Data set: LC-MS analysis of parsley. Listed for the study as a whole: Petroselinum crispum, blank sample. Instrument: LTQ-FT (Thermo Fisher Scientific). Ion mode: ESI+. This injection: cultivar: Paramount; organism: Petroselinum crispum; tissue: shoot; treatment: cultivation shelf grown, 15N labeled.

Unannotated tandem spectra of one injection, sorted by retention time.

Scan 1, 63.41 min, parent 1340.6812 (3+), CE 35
mz,intensity
1035.448,8
1228.387,9
1249.529,6
1371.126,14
1371.837,10
1383.677,16
1384.360,35
1385.112,54
1421.562,10
1434.190,20
1435.007,24
1477.664,9
1478.347,13
1478.995,14
1490.683,14
1491.290,27
1492.151,67
1620.686,10
1621.614,32
1634.122,41
1635.172,100
1708.763,8

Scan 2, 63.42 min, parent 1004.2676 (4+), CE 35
mz,intensity
411.455,36
588.583,28
762.425,23
817.038,54
868.249,30
916.060,50
916.806,79
928.435,32
953.679,25
985.839,23
986.508,56
995.114,28
1090.386,100
1091.229,59
1141.066,87
1204.211,54
1211.061,25
1213.522,30
1277.070,41
1352.493,26
1560.705,38
1619.520,25

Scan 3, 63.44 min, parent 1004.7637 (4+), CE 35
mz,intensity
591.361,13
764.207,15
809.905,21
821.199,11
866.890,47
867.815,18
917.236,68
922.514,22
923.298,34
946.108,14
982.933,13
986.489,20
987.610,26
1090.034,12
1091.249,94
1141.284,100
1166.125,15
1227.480,57
1228.337,17
1244.012,13
1349.712,11
1383.390,14

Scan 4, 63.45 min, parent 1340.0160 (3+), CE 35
mz,intensity
1017.510,11
1035.464,12
1139.093,10
1149.593,7
1227.496,15
1228.349,9
1231.537,9
1249.625,12
1383.697,84
1384.557,76
1433.173,13
1433.842,28
1434.594,39
1490.725,82
1491.618,80
1620.921,9
1633.220,27
1633.976,90
1634.719,100
1707.937,9
1708.808,8
1766.579,8

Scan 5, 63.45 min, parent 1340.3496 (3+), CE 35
mz,intensity
1017.463,7
1035.463,8
1227.642,8
1228.416,8
1231.577,7
1249.544,8
1370.594,6
1371.559,8
1383.170,7
1384.370,100
1433.671,20
1434.312,18
1434.964,18
1477.613,8
1490.679,40
1491.354,47
1492.076,28
1621.185,15
1633.693,38
1634.389,61
1635.121,51
1708.012,8

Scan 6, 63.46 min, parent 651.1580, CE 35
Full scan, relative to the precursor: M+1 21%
mz,intensity
271.063,100
403.194,2
433.227,4
475.218,4
501.167,1
519.147,61
565.148,6
607.117,1
618.367,2
632.563,3
633.377,2

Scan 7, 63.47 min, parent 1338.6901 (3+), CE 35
mz,intensity
713.430,3
1016.683,4
1035.662,7
1138.471,4
1226.287,6
1227.145,7
1231.602,4
1248.462,4
1381.723,5
1382.656,37
1383.492,39
1432.037,6
1433.094,23
1433.943,5
1488.965,10
1489.753,27
1490.455,41
1584.241,6
1631.708,4
1632.880,100
1633.895,15
1706.838,6

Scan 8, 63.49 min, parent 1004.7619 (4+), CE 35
mz,intensity
625.401,12
781.446,12
857.278,9
867.269,24
894.698,14
908.219,10
916.533,50
917.569,41
922.630,15
945.659,7
982.522,14
986.830,8
1090.569,36
1091.449,100
1092.295,10
1141.453,36
1198.017,20
1227.332,66
1228.109,10
1248.663,11
1249.415,20
1382.933,15

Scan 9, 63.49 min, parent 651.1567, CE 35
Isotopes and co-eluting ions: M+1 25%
mz,intensity
271.069,100
403.206,2
433.166,5
475.167,3
519.175,65
565.174,4
607.293,1
618.317,3
633.213,2

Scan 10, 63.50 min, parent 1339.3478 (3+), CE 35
mz,intensity
1017.474,9
1035.520,8
1138.946,7
1227.390,14
1230.422,6
1231.516,8
1248.629,5
1249.617,8
1382.672,16
1383.289,42
1383.894,55
1432.673,8
1433.289,17
1433.930,25
1490.100,56
1490.948,59
1540.532,6
1584.692,5
1632.473,8
1633.335,100
1634.148,58
1707.627,8

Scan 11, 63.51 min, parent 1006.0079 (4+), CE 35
mz,intensity
781.966,21
867.554,33
868.389,21
917.415,32
918.279,52
919.007,17
923.340,26
947.837,14
985.744,17
992.258,14
1081.472,13
1091.437,25
1092.402,100
1093.157,27
1129.488,17
1142.050,37
1142.783,38
1199.430,16
1227.941,21
1228.866,54
1250.670,15
1385.140,15

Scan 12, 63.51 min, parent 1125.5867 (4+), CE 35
mz,intensity
599.586,2
600.489,3
648.153,3
656.138,2
657.162,13
705.262,4
713.719,15
714.589,21
870.325,5
1023.806,10
1024.408,8
1062.110,4
1379.099,5
1379.774,7
1380.409,3
1426.769,3
1427.770,3
1429.940,3
1503.774,3
1534.836,21
1535.874,100
1592.824,4

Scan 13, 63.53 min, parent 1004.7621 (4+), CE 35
mz,intensity
781.470,29
810.352,12
810.969,17
866.952,34
867.780,13
917.038,20
917.654,30
922.153,38
978.232,16
1017.746,17
1089.310,14
1091.309,100
1140.975,39
1141.709,31
1149.310,13
1198.275,57
1199.205,13
1213.513,11
1227.479,74
1228.236,18
1248.670,17
1382.921,14

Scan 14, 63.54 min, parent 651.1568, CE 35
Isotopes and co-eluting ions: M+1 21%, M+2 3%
mz,intensity
271.061,100
403.210,2
433.144,6
475.234,4
501.254,1
519.164,66
565.175,5
618.289,2
632.451,1
633.311,2

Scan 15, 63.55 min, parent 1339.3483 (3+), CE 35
mz,intensity
731.295,5
1017.476,13
1035.417,9
1149.576,6
1226.833,12
1227.674,11
1230.661,6
1231.557,8
1248.489,6
1249.574,9
1383.116,77
1383.974,83
1433.223,36
1434.133,26
1489.580,21
1490.308,62
1490.999,70
1540.637,6
1633.225,100
1634.115,94
1707.376,6
1708.014,9

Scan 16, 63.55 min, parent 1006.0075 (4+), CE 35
mz,intensity
781.717,35
867.528,18
868.217,30
917.152,35
918.122,78
918.896,29
923.593,80
924.578,20
985.935,30
1018.384,22
1081.522,39
1092.089,100
1092.964,67
1130.843,18
1141.966,46
1142.840,81
1169.254,21
1198.954,29
1199.971,17
1227.949,61
1228.767,49
1384.370,25

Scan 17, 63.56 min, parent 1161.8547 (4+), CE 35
mz,intensity
779.768,13
780.519,9
836.274,7
837.184,22
887.293,41
915.768,7
922.989,7
936.816,23
937.613,18
972.854,51
973.707,48
1349.031,100
1349.924,75
1384.542,12
1385.503,53
1434.160,10
1435.102,25
1435.814,26
1484.975,16
1485.777,27
1541.626,7
1542.339,11

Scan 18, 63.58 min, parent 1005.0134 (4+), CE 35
mz,intensity
781.316,44
801.156,11
810.283,18
866.809,12
867.412,37
868.050,13
895.258,10
916.909,19
917.623,89
923.070,57
1091.030,55
1091.789,91
1141.058,37
1141.882,85
1142.856,9
1198.419,44
1227.479,100
1228.333,15
1248.847,11
1249.617,19
1383.535,36
1384.482,9

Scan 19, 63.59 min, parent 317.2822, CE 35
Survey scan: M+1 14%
mz,intensity
94.974,2
109.025,2
121.008,1
123.051,1
132.978,1
137.077,2
221.237,1
233.293,2
239.227,2
243.267,1
245.263,3
263.290,9
269.337,3
281.281,70
299.230,100

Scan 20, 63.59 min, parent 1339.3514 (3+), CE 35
mz,intensity
731.338,7
1016.826,9
1017.698,10
1035.451,8
1138.676,8
1227.015,10
1227.691,9
1230.519,6
1231.511,8
1249.560,10
1382.678,21
1383.302,44
1383.950,68
1433.192,29
1434.007,25
1490.105,49
1490.942,84
1584.888,6
1633.163,100
1634.004,87
1707.547,14
1765.702,7

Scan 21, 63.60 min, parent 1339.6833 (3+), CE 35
mz,intensity
1017.439,7
1035.531,7
1091.364,5
1149.577,4
1226.983,7
1227.888,10
1231.512,8
1248.737,5
1249.581,7
1382.540,5
1383.172,29
1384.055,74
1433.149,18
1434.067,33
1489.748,8
1490.880,98
1632.798,15
1633.405,38
1634.159,100
1707.302,4
1708.194,7
1765.824,6

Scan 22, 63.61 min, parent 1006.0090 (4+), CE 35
mz,intensity
781.408,19
782.462,25
811.248,16
867.605,37
868.654,38
917.313,32
918.010,27
918.614,40
923.274,49
923.987,22
985.975,28
1081.221,33
1091.662,66
1092.686,100
1093.592,27
1141.854,37
1142.801,83
1169.483,20
1199.461,45
1227.774,15
1228.608,85
1249.544,19

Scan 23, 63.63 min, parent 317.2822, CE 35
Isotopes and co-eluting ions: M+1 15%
mz,intensity
95.003,2
109.016,2
120.969,2
123.056,1
133.060,1
135.086,1
137.040,1
151.087,2
221.231,1
233.281,2
239.229,2
245.233,3
251.267,5
263.315,10
280.786,6
299.198,100

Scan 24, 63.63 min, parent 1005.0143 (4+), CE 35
mz,intensity
625.201,12
781.113,20
810.412,20
866.925,27
867.735,26
908.112,10
916.843,64
917.589,54
922.781,52
956.414,13
1091.015,37
1091.787,100
1141.351,90
1142.203,10
1198.096,14
1198.862,16
1226.991,41
1227.788,66
1249.611,15
1250.608,17
1383.442,37
1384.194,17

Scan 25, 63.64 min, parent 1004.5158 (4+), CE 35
mz,intensity
607.783,12
625.775,8
703.015,7
780.857,8
809.463,11
866.780,19
867.631,7
908.421,20
916.998,71
922.407,26
983.164,7
990.810,19
1090.716,100
1091.585,11
1092.435,7
1140.952,40
1141.629,30
1182.413,11
1197.998,8
1226.552,22
1227.363,25
1383.204,13

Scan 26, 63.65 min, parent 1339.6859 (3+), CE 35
mz,intensity
1017.461,11
1035.498,11
1091.406,10
1139.137,10
1149.610,6
1227.113,10
1227.828,13
1231.381,8
1232.363,7
1249.574,12
1383.487,100
1384.453,47
1433.152,25
1434.005,46
1490.093,44
1490.825,78
1491.501,34
1584.597,9
1633.192,64
1633.868,86
1634.585,58
1707.801,14

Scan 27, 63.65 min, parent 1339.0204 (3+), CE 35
mz,intensity
1017.609,4
1035.556,4
1091.008,5
1131.141,4
1226.569,6
1227.333,10
1231.562,8
1248.650,3
1249.677,7
1382.140,8
1383.294,83
1433.126,31
1433.985,6
1489.346,7
1490.315,79
1540.269,4
1584.603,4
1632.008,4
1633.104,100
1634.219,20
1707.308,8
1765.442,5

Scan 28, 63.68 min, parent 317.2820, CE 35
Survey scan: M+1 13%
mz,intensity
94.967,2
109.055,1
121.079,1
123.090,2
133.054,1
135.147,1
137.030,1
233.253,2
239.221,2
245.266,4
251.292,3
263.306,10
269.297,2
281.353,69
299.322,100

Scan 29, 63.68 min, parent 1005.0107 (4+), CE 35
mz,intensity
781.271,23
810.242,21
867.224,44
867.922,19
868.586,10
917.151,82
918.078,32
922.689,63
982.395,8
1017.372,11
1091.009,77
1091.793,100
1141.115,38
1141.841,70
1198.651,33
1226.980,23
1227.682,77
1228.282,24
1231.488,9
1249.541,29
1383.005,10
1383.716,23

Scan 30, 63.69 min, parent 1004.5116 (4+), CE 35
mz,intensity
657.545,20
780.928,31
786.677,24
866.739,29
867.500,19
868.141,18
886.119,20
916.130,29
917.061,100
922.799,38
945.562,21
1017.216,22
1090.484,62
1091.322,99
1140.520,41
1141.564,18
1213.832,22
1226.593,77
1227.206,75
1227.841,56
1249.375,30
1617.864,20

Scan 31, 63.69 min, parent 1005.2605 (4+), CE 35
mz,intensity
749.247,7
781.375,38
810.021,19
867.231,42
917.237,65
918.033,38
922.822,66
1017.628,20
1090.966,50
1091.736,100
1092.686,8
1140.899,32
1141.665,53
1142.597,10
1198.554,40
1199.296,8
1227.552,83
1228.367,32
1249.277,28
1250.555,10
1383.615,27
1384.339,9

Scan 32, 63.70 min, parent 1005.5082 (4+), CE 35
mz,intensity
749.120,9
781.411,41
782.353,10
810.448,17
866.729,19
867.670,53
917.301,67
918.026,53
923.069,51
1017.445,11
1090.253,11
1091.496,100
1092.268,100
1141.428,51
1142.122,56
1142.802,29
1198.815,36
1227.448,50
1228.398,66
1249.303,26
1250.413,12
1384.094,27

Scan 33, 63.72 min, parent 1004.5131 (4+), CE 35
mz,intensity
625.209,18
727.989,13
780.705,27
809.654,10
810.511,15
867.406,49
917.136,75
917.870,18
922.013,14
922.759,26
946.331,24
985.621,12
1017.156,21
1090.845,100
1140.687,71
1141.659,57
1198.173,14
1226.310,15
1227.540,38
1249.753,11
1382.086,19
1383.415,12

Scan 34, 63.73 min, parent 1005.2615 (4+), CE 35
mz,intensity
780.843,8
781.611,12
800.768,6
801.741,6
810.197,14
858.201,7
866.909,13
867.631,22
916.718,26
917.575,79
922.387,11
923.005,36
1091.042,51
1091.839,100
1141.414,75
1142.287,48
1198.559,32
1226.860,11
1227.708,77
1228.840,8
1249.604,22
1383.846,20

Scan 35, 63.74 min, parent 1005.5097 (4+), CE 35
mz,intensity
781.414,29
810.365,13
867.232,37
868.127,28
917.281,61
918.078,60
923.024,63
1017.775,15
1090.985,44
1091.650,81
1092.279,100
1141.548,86
1142.322,61
1198.958,39
1199.777,9
1227.017,12
1227.691,53
1228.356,48
1231.343,10
1249.580,18
1250.538,15
1384.391,19

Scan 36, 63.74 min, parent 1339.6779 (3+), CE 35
mz,intensity
1017.432,9
1035.478,8
1091.099,6
1138.826,6
1149.484,6
1227.521,14
1231.536,7
1248.764,6
1249.586,8
1383.047,34
1383.802,52
1384.468,34
1432.866,8
1433.656,35
1434.436,15
1489.707,11
1490.642,79
1491.434,34
1632.881,16
1633.760,100
1634.583,32
1707.639,8

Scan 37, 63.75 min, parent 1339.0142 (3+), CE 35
mz,intensity
1016.603,4
1017.531,3
1034.431,4
1035.545,5
1226.432,4
1227.243,7
1230.768,5
1231.659,5
1248.743,4
1249.724,5
1382.602,30
1383.451,57
1432.525,11
1433.485,29
1488.942,5
1489.599,15
1490.439,54
1491.593,6
1632.408,26
1633.431,100
1707.546,8
1765.263,5

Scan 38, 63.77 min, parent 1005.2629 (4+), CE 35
mz,intensity
781.281,20
810.214,12
867.173,37
867.945,23
916.819,14
917.595,55
918.535,7
922.916,56
1017.828,8
1090.721,15
1091.683,100
1141.435,67
1142.278,25
1198.550,26
1199.300,13
1226.964,18
1227.764,50
1231.388,8
1249.501,17
1250.565,9
1383.462,24
1384.396,6

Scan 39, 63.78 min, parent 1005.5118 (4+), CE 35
mz,intensity
781.156,23
781.823,28
810.399,15
866.810,18
867.612,44
917.344,69
918.020,58
922.994,67
923.805,14
1017.615,15
1091.490,100
1092.329,73
1140.961,17
1141.592,62
1142.422,61
1198.851,35
1199.700,12
1227.530,60
1228.361,65
1249.534,28
1250.453,12
1383.983,51

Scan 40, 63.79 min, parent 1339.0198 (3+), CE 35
mz,intensity
731.267,7
749.338,6
1016.501,8
1017.401,11
1035.506,10
1138.502,9
1213.535,5
1226.928,15
1230.565,8
1231.413,12
1249.695,9
1382.618,47
1383.436,100
1384.582,7
1433.034,53
1433.796,12
1489.551,40
1490.508,91
1632.740,76
1633.504,100
1634.629,6
1707.145,10

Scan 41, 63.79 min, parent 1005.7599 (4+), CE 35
mz,intensity
781.464,21
782.189,10
810.540,12
867.735,33
868.567,11
917.328,38
918.228,77
923.230,43
923.894,16
985.798,15
1081.319,12
1091.900,99
1092.719,51
1141.527,29
1142.317,54
1143.215,11
1199.034,16
1199.937,21
1228.342,100
1229.462,14
1384.008,16
1384.949,18

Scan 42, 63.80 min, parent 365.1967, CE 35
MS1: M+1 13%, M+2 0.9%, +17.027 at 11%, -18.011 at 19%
mz,intensity
203.125,4
291.116,1
305.300,2
307.165,2
321.065,2
324.064,2
328.098,1
329.204,3
347.111,100
350.264,2

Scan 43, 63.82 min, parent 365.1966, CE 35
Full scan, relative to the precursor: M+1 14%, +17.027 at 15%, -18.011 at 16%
mz,intensity
248.903,1
295.209,3
333.944,2
344.019,3
347.137,100
355.900,5

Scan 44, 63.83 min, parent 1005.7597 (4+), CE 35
mz,intensity
781.078,16
781.959,15
810.941,19
867.778,51
917.272,37
918.093,67
923.032,20
923.696,27
985.818,12
1081.369,15
1090.350,14
1091.297,14
1092.015,100
1092.650,31
1141.095,19
1142.050,59
1142.834,29
1199.362,15
1227.568,27
1228.329,46
1249.320,14
1384.423,31

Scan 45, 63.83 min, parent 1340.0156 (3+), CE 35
mz,intensity
1017.485,9
1035.524,11
1091.938,7
1139.126,7
1227.714,10
1228.479,10
1231.504,9
1249.534,9
1383.530,69
1384.394,73
1433.593,32
1434.329,24
1434.955,9
1490.237,22
1490.848,55
1491.573,68
1540.729,7
1633.234,27
1633.840,71
1634.607,100
1707.815,8
1708.700,10

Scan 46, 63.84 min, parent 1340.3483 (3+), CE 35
mz,intensity
1017.482,5
1018.387,5
1035.560,6
1139.064,5
1227.806,12
1249.584,5
1371.518,5
1383.688,34
1384.309,35
1384.982,24
1433.575,13
1434.695,35
1477.840,10
1491.000,59
1491.932,36
1541.472,5
1585.505,5
1620.648,10
1621.549,10
1633.725,31
1634.702,100
1708.296,6

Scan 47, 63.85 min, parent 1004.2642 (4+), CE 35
mz,intensity
636.114,21
731.008,20
800.712,15
857.472,16
866.158,64
867.282,28
913.610,17
916.326,39
917.324,31
919.866,13
922.614,72
934.734,13
1080.330,26
1090.255,50
1091.243,50
1140.715,100
1185.698,15
1197.897,34
1226.071,62
1226.739,46
1249.585,35
1383.145,23

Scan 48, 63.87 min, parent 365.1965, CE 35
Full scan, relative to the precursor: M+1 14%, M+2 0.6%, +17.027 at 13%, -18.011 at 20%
mz,intensity
185.194,1
203.175,4
211.066,1
235.255,2
273.231,2
279.837,1
283.781,1
285.102,1
291.349,1
299.218,2
305.271,3
307.259,3
328.746,3
329.352,1
337.259,3
344.113,2
347.178,100
356.112,3

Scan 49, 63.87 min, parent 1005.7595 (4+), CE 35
mz,intensity
731.507,7
760.930,7
781.658,29
810.359,19
811.261,7
867.470,34
917.346,36
918.096,71
919.072,6
923.218,42
1081.176,11
1091.497,50
1092.391,100
1141.857,76
1142.660,28
1199.418,19
1227.955,44
1228.714,36
1229.730,8
1249.581,15
1384.205,33
1384.922,10

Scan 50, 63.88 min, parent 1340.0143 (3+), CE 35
mz,intensity
1017.440,10
1035.430,9
1139.283,10
1227.628,7
1228.325,9
1231.466,9
1249.560,10
1382.714,7
1383.669,80
1384.549,59
1433.744,35
1434.554,21
1489.928,9
1490.699,71
1491.380,41
1492.000,20
1585.020,8
1620.923,11
1633.745,100
1634.657,85
1707.907,9
1708.735,8

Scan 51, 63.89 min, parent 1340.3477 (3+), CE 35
mz,intensity
1017.464,9
1139.397,9
1227.507,9
1228.201,9
1231.503,8
1249.617,9
1383.145,9
1384.117,100
1385.055,30
1421.035,8
1433.703,22
1434.599,43
1478.381,11
1490.676,42
1491.316,48
1492.075,44
1620.475,10
1621.278,15
1633.717,42
1634.393,77
1635.088,68
1708.089,9

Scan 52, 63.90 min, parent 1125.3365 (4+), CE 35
mz,intensity
599.605,6
600.434,6
648.424,5
656.639,12
657.523,15
705.087,5
713.851,43
714.619,26
869.801,10
870.779,6
1023.696,22
1024.378,14
1061.746,9
1378.696,6
1379.378,15
1380.216,5
1425.755,5
1426.980,5
1534.710,47
1535.431,80
1536.175,100
1592.180,5

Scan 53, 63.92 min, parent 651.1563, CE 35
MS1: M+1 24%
mz,intensity
271.162,100
403.167,1
433.058,5
475.155,3
501.238,1
519.115,67
565.196,6
607.166,1
618.226,3
632.524,2
633.258,2

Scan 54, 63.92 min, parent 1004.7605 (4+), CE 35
mz,intensity
749.292,5
781.104,10
810.060,9
867.022,25
917.090,55
917.965,8
922.637,28
982.543,5
990.625,8
991.405,8
1091.243,100
1092.189,8
1140.928,43
1141.710,15
1142.532,7
1198.027,9
1198.681,8
1226.981,30
1227.794,13
1249.585,12
1250.588,6
1383.307,23

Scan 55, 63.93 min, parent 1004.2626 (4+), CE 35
mz,intensity
575.032,17
756.264,10
781.643,12
782.861,22
801.455,12
810.685,11
817.131,13
823.453,25
866.486,31
916.333,38
916.946,36
917.678,21
922.423,14
927.324,18
967.706,17
1090.474,100
1091.397,50
1137.988,10
1140.446,70
1198.242,54
1226.357,34
1227.111,30

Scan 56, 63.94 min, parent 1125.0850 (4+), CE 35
mz,intensity
584.294,5
599.658,7
647.894,9
656.221,12
657.238,17
704.565,11
713.648,55
714.484,32
820.662,6
869.770,8
870.496,6
1023.208,8
1023.852,20
1024.502,9
1378.949,15
1379.818,7
1426.777,8
1429.147,6
1534.200,54
1534.818,100
1535.419,100
1536.198,26

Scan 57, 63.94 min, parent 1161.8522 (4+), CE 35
mz,intensity
779.617,8
780.427,8
837.281,9
877.997,7
886.782,23
887.540,21
936.381,14
937.258,32
972.862,56
973.736,30
1349.155,100
1349.844,48
1350.609,19
1384.598,11
1385.232,21
1386.052,36
1434.802,28
1436.021,36
1485.261,17
1486.020,16
1541.666,10
1542.510,10

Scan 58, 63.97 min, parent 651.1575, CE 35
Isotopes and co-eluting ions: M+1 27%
mz,intensity
271.081,100
403.251,2
433.102,4
475.226,3
483.234,1
501.208,2
519.259,67
565.170,6
618.377,2
619.506,1
633.186,2

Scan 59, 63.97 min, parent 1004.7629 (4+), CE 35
mz,intensity
781.235,10
810.075,11
842.283,10
866.824,23
867.620,15
916.685,44
917.496,34
922.540,26
990.857,8
1017.559,18
1035.383,10
1091.021,100
1091.740,56
1141.032,58
1141.743,34
1197.980,23
1198.802,12
1226.639,34
1227.516,53
1249.446,23
1383.039,22
1383.775,14

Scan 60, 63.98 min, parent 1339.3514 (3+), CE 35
mz,intensity
1017.395,9
1034.223,7
1035.503,12
1091.432,8
1138.731,7
1149.298,8
1227.434,14
1230.470,5
1231.586,9
1248.509,7
1249.514,9
1383.125,73
1383.952,76
1432.538,8
1433.282,35
1434.051,23
1490.162,65
1490.964,66
1633.170,100
1634.004,92
1707.292,11
1708.053,6

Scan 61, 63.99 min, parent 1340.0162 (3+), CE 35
mz,intensity
1017.521,9
1035.437,9
1139.098,8
1227.429,15
1228.337,10
1231.511,9
1249.648,8
1250.564,7
1382.899,12
1383.646,80
1384.489,60
1433.605,35
1434.485,35
1490.105,18
1490.755,64
1491.582,65
1585.342,7
1620.692,7
1632.922,12
1633.741,89
1634.551,100
1708.240,8

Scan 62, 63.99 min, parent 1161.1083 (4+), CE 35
mz,intensity
779.921,15
780.607,10
836.339,10
837.090,27
886.869,29
887.528,22
936.254,12
937.156,57
938.176,11
972.737,42
973.623,52
1348.588,46
1349.276,68
1349.976,100
1384.712,27
1385.386,43
1386.125,35
1434.897,39
1435.947,32
1485.091,28
1485.818,23
1541.948,11

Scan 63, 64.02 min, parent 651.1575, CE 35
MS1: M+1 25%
mz,intensity
271.105,100
403.193,2
433.178,6
475.177,3
501.283,2
519.133,59
565.165,6
607.018,1
618.387,2
633.230,2
